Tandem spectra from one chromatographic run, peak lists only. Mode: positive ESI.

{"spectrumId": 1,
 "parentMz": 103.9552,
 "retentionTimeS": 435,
 "masses": [103.9547, 87.0442, 86.0963, 86.0600],
 "heights": [13, 27, 15, 100]}

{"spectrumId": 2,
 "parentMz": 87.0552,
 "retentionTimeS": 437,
 "masses": [87.0998, 87.0919, 87.0635, 87.0553],
 "heights": [10, 12, 17, 100]}

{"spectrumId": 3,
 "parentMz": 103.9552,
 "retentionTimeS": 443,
 "masses": [91.1107, 86.0600],
 "heights": [16, 100]}

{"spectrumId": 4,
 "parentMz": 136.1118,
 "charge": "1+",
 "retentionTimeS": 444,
 "masses": [136.1120, 91.0542],
 "heights": [23, 100]}

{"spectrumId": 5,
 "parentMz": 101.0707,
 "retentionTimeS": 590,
 "masses": [101.0708, 97.8750, 89.0020, 87.0152],
 "heights": [100, 3, 5, 3]}

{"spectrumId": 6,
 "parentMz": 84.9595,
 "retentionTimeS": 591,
 "masses": [85.0761, 85.0396, 84.9596, 84.9112],
 "heights": [7, 12, 100, 1]}

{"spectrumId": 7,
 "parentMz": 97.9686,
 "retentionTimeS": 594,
 "masses": [96.0092, 90.9476, 87.0040, 86.0064, 77.9988],
 "heights": [8, 33, 100, 13, 9]}

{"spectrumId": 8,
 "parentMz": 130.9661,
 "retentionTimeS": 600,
 "masses": [130.9662, 125.9608, 113.9635, 107.9503, 96.0092, 90.9475, 89.9398, 89.0789, 88.0041, 87.0040, 77.9988],
 "heights": [4, 10, 62, 8, 8, 3, 3, 3, 6, 100, 10]}

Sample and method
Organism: Homo sapiens
Mass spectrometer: Q Exactive
Run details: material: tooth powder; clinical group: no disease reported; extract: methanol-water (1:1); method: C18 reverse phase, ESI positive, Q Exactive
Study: phase2 1000 teeth
